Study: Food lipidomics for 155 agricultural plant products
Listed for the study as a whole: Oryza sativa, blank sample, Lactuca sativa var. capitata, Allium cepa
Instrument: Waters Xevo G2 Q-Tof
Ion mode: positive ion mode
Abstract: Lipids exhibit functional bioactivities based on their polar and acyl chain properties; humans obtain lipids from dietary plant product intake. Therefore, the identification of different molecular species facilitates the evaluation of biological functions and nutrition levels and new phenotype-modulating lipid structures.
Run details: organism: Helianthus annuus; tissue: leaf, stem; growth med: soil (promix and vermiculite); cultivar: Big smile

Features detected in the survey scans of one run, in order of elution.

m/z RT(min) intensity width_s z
615.391 1.87 5.2e2 2 -
985.062 1.87 4.3e2 2 2
543.365 1.88 7.4e2 6 -
760.474 1.88 4.2e2 6 -
118.089 1.88 3.2e2 2 -
263.232 1.88 6.5e2 2 -
781.491 1.88 5.9e2 1 -
362.231 1.89 1.5e3 3 1
618.426 1.89 1.1e3 8 -
759.480 1.89 1.1e3 2 -
690.505 1.89 4.5e2 3 -
787.455 1.89 4.3e2 2 -
555.292 1.89 4.2e2 2 -
523.360 1.89 3.6e2 1 -
761.383 1.89 3.5e2 2 1
411.344 1.89 7.0e2 3 -
995.310 1.89 5.5e2 1 -
170.133 1.89 3.9e2 1 -
788.488 1.90 6.7e2 2 -
363.309 1.90 6.2e2 4 -
775.498 1.90 4.4e2 1 -
344.311 1.90 9.2e2 2 -
619.436 1.90 8.2e2 2 -
764.403 1.90 6.1e2 1 -
375.260 1.90 5.4e2 2 -
1002.589 1.91 1.2e3 3 1
498.353 1.91 6.3e2 2 -
1002.607 1.91 5.8e2 3 -
774.477 1.91 5.5e2 3 -
724.407 1.91 3.5e2 1 -
520.342 1.92 6.3e2 3 -
810.537 1.92 4.3e2 2 -
817.467 1.92 3.9e2 2 -
1018.598 1.92 1.2e3 4 1
335.257 1.92 6.7e2 6 -
188.956 1.92 5.3e2 5 -
787.460 1.92 3.9e2 2 -
454.294 1.93 1.6e3 4 -
241.204 1.93 6.3e2 3 -
335.263 1.93 6.2e2 2 -
854.525 1.93 6.1e2 4 -
842.515 1.93 3.7e2 3 -
747.421 1.93 3.3e2 4 -
354.263 1.93 8.3e2 4 -
319.280 1.93 5.6e2 4 -
583.416 1.93 3.4e2 5 -
190.956 1.94 5.4e2 5 -
319.285 1.94 4.7e2 3 -
843.488 1.94 4.5e2 3 -
1327.411 1.94 4.5e2 3 -
616.414 1.94 4.0e2 5 -
996.330 1.95 5.9e2 3 -
336.316 1.95 3.4e2 3 -
297.204 1.96 4.0e2 2 -
144.986 1.96 3.8e2 4 -
824.501 1.96 4.4e2 3 -
995.062 1.97 1.6e3 4 2
385.315 1.97 7.4e2 2 -
370.293 1.97 3.5e2 4 -
1326.412 1.97 3.4e2 4 -
994.810 1.98 7.6e2 2 -
144.982 1.98 4.0e2 3 -
274.162 1.98 6.3e2 2 -
702.467 1.99 7.8e2 5 -
392.271 1.99 4.3e2 4 -
190.960 1.99 7.4e2 3 -
261.222 2.00 8.6e2 7 -
275.256 2.00 6.5e2 4 -
301.212 2.00 3.5e2 2 -
992.608 2.00 3.5e2 2 -
786.476 2.00 3.3e2 2 -
281.245 2.00 4.1e2 2 -
170.127 2.01 4.8e2 2 -
743.446 2.01 3.3e2 3 -
995.829 2.01 4.2e2 2 -
376.280 2.01 3.7e2 2 -
149.023 2.02 5.6e2 8 -
660.433 2.02 5.8e2 4 -
583.407 2.02 5.6e2 3 -
199.169 2.02 5.5e2 2 -
690.499 2.02 3.9e2 2 -
279.164 2.02 3.3e2 2 -
602.426 2.03 1.0e3 6 -
691.394 2.03 8.7e2 3 1
301.215 2.03 5.5e2 3 -
714.506 2.03 4.7e2 2 -
703.470 2.03 4.1e2 6 -
522.356 2.04 1.3e3 3 1
147.935 2.04 5.9e2 3 -
285.223 2.04 3.7e2 2 -
674.437 2.04 3.6e2 3 -
687.452 2.04 1.0e3 3 -
583.419 2.04 8.1e2 6 -
616.401 2.04 4.2e2 3 -
893.488 2.04 1.1e3 4 1
190.961 2.04 7.9e2 3 -
144.983 2.04 4.8e2 2 -
842.520 2.05 3.9e2 3 -
584.419 2.06 4.9e2 2 -
766.421 2.06 4.5e2 3 -
207.161 2.06 3.9e2 4 -
602.436 2.06 1.1e3 4 1
812.502 2.06 8.4e2 2 -
461.320 2.06 5.7e2 4 -
617.411 2.06 4.3e2 3 -
118.084 2.06 3.9e2 5 -
259.205 2.07 1.1e3 5 -
691.412 2.07 8.2e2 3 1
687.462 2.07 4.9e2 2 -
754.459 2.07 4.0e2 2 1
866.434 2.07 3.2e2 3 -
894.513 2.07 7.2e2 2 -
600.409 2.07 6.3e2 2 -
188.960 2.07 6.1e2 3 -
510.350 2.07 5.0e2 2 -
193.050 2.07 3.8e2 3 -
171.152 2.07 3.3e2 2 -
147.930 2.08 9.8e2 6 -
515.309 2.08 7.3e2 3 -
759.436 2.08 4.1e2 3 -
324.290 2.08 3.5e2 2 -
829.493 2.08 3.5e2 2 -
754.478 2.08 3.2e2 4 -
211.166 2.08 4.8e2 2 -
228.196 2.08 1.6e3 4 -
319.296 2.08 9.9e2 3 -
831.442 2.08 6.2e2 2 -
583.409 2.08 6.2e2 6 -
510.364 2.08 4.4e2 4 -
846.500 2.08 4.2e2 3 -
599.399 2.08 3.8e2 6 -
285.220 2.09 1.1e3 4 -
331.281 2.09 1.4e3 1 -
987.308 2.09 7.6e2 3 -
893.504 2.09 4.1e2 2 -
270.249 2.09 3.5e2 3 -
991.557 2.09 3.3e2 2 -
188.959 2.10 7.0e2 20 -
1316.083 2.10 4.7e2 2 -
1315.765 2.10 4.3e2 2 -
496.327 2.10 4.3e2 3 -
392.298 2.10 4.2e2 2 -
242.246 2.10 3.4e2 4 -
497.346 2.10 3.4e2 2 -
175.149 2.10 3.3e2 2 -
229.204 2.10 3.2e2 2 -
987.319 2.10 1.1e3 3 -
831.498 2.10 8.8e2 2 -
987.063 2.10 7.7e2 3 2
354.320 2.10 5.1e2 3 -
381.301 2.10 4.1e2 2 -
585.425 2.10 4.1e2 2 -
712.452 2.11 9.5e2 5 1
743.466 2.11 4.6e2 2 -
839.523 2.11 3.9e2 1 -
690.504 2.11 3.6e2 7 -
900.534 2.11 8.0e2 4 -
813.530 2.11 5.2e2 4 -
801.469 2.11 4.8e2 4 -
300.292 2.11 4.7e2 2 -
888.553 2.11 4.6e2 3 -
986.814 2.11 3.3e2 2 -
190.957 2.12 8.5e2 3 -
772.504 2.12 8.2e2 4 -
545.385 2.12 4.6e2 5 -
299.260 2.13 1.6e3 3 -
788.510 2.13 1.2e3 6 1
861.479 2.13 9.8e2 5 -
239.237 2.13 9.3e2 2 -
312.363 2.13 8.4e2 4 -
179.073 2.13 6.4e2 9 -
190.959 2.13 5.7e2 26 -
804.513 2.13 5.4e2 2 -
311.163 2.13 4.8e2 4 -
623.425 2.13 3.2e2 5 -
626.445 2.14 1.4e3 4 -
588.361 2.14 1.4e3 5 -
824.552 2.14 1.3e3 3 -
822.525 2.14 1.3e3 5 1
625.448 2.14 1.2e3 5 -
527.371 2.14 9.2e2 3 -
827.488 2.14 7.1e2 5 -
281.247 2.14 6.7e2 3 -
602.435 2.14 6.4e2 5 -
820.528 2.14 6.3e2 2 -
759.427 2.14 5.9e2 5 -
775.420 2.14 5.6e2 5 -
770.466 2.14 5.5e2 4 -
700.452 2.14 4.9e2 8 -
861.496 2.15 1.3e3 4 -
822.537 2.15 1.3e3 5 1
1194.633 2.15 8.5e2 3 -
821.539 2.15 7.2e2 3 -
760.436 2.15 5.1e2 4 1
862.477 2.16 7.4e2 4 -
583.388 2.16 3.4e2 6 -
393.278 2.16 3.2e2 4 -
712.486 2.17 6.9e2 9 -
843.475 2.18 8.0e2 2 -
337.268 2.20 8.5e2 6 -
